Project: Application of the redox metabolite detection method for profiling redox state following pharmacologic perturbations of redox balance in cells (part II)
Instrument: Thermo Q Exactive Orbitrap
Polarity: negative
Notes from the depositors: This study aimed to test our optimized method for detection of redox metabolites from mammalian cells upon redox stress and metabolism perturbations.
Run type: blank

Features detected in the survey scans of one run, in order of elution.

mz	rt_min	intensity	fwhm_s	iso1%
195.906	4.68	2.7e4	9	-
134.036	4.68	2.3e4	13	-
299.044	4.68	2.2e4	13	-
179.072	4.68	2.1e4	15	-
397.199	4.68	1.9e4	31	-
243.179	4.68	1.7e4	10	-
252.091	4.68	1.7e4	24	-
414.846	4.68	1.5e4	7	-
222.114	4.68	1.5e4	4	-
240.023	4.68	1.5e4	4	-
297.280	4.68	1.4e4	11	-
457.126	4.68	1.3e4	4	-
251.129	4.68	1.3e4	7	-
229.145	4.72	3.0e4	20	-
149.061	4.72	2.7e4	48	-
377.143	4.72	2.7e4	7	-
227.165	4.72	2.3e4	22	-
227.093	4.72	2.2e4	13	-
259.106	4.72	2.2e4	37	-
126.093	4.72	2.1e4	37	-
372.067	4.72	1.7e4	7	-
316.893	4.72	1.7e4	4	-
235.182	4.72	1.6e4	15	-
284.867	4.72	1.5e4	4	-
224.906	4.72	1.4e4	7	-
235.155	4.72	1.4e4	4	-
154.960	4.76	2.8e4	39	-
122.025	4.76	2.7e4	61	-
158.944	4.76	2.6e4	17	-
106.041	4.76	2.6e4	42	-
239.129	4.76	2.4e4	14	-
94.005	4.76	2.3e4	20	-
293.196	4.76	2.2e4	28	-
267.161	4.76	2.1e4	24	-
311.223	4.76	1.9e4	9	-
250.152	4.76	1.7e4	22	-
109.077	4.76	1.5e4	11	-
488.878	4.76	1.4e4	11	-
99.009	4.79	3.1e4	24	-
105.056	4.79	2.9e4	33	-
216.934	4.79	2.3e4	17	-
82.030	4.79	2.1e4	13	-
112.040	4.79	2.0e4	11	-
241.181	4.79	1.6e4	9	-
226.181	4.79	1.5e4	20	-
309.280	4.79	1.4e4	7	-
271.228	4.81	1.3e4	20	-
207.012	4.83	3.1e4	70	-
393.958	4.83	2.8e4	7	-
99.926	4.83	2.3e4	22	-
113.036	4.83	2.3e4	15	-
166.041	4.83	2.1e4	9	-
162.093	4.83	1.6e4	22	-
295.207	4.83	1.5e4	15	-
313.015	4.83	1.5e4	11	-
294.912	4.83	1.5e4	15	-
316.893	4.83	1.3e4	4	-
328.156	4.83	1.3e4	17	-
111.009	4.86	2.7e4	11	-
182.964	4.86	2.6e4	28	-
180.990	4.86	2.4e4	15	-
260.929	4.86	2.1e4	8	-
167.054	4.86	1.8e4	22	-
320.896	4.90	2.5e4	20	-
181.087	4.90	2.5e4	35	-
116.072	4.90	2.1e4	9	-
213.113	4.90	1.7e4	11	-
149.995	4.90	1.6e4	11	-
299.149	4.90	1.5e4	4	-
410.826	4.90	1.5e4	7	-
278.176	4.90	1.4e4	12	-
228.926	4.90	1.4e4	11	-
247.170	4.94	2.4e4	17	-
336.868	4.94	2.4e4	22	-
105.056	4.94	2.3e4	13	-
141.021	4.94	2.1e4	13	-
127.897	4.94	2.0e4	28	-
224.166	4.94	2.0e4	13	-
186.115	4.94	2.0e4	15	-
295.138	4.94	1.8e4	22	-
316.140	4.94	1.7e4	7	-
229.935	4.94	1.5e4	22	-
414.846	4.94	1.5e4	9	-
371.967	4.96	1.8e4	13	-
110.025	4.97	2.8e4	31	-
111.020	4.97	2.7e4	20	-
226.109	4.97	2.6e4	5	-
192.103	4.97	2.4e4	35	-
167.071	4.97	2.1e4	17	-
403.265	4.97	1.9e4	11	-
298.914	4.97	1.9e4	12	-
136.949	4.97	1.7e4	11	-
252.944	4.97	1.6e4	17	-
235.182	4.97	1.5e4	20	-
153.056	4.97	1.4e4	11	-
96.009	5.01	2.9e4	18	-
173.046	5.01	2.5e4	20	-
211.145	5.01	2.5e4	44	-
244.875	5.01	2.4e4	12	-
163.077	5.01	2.3e4	31	-
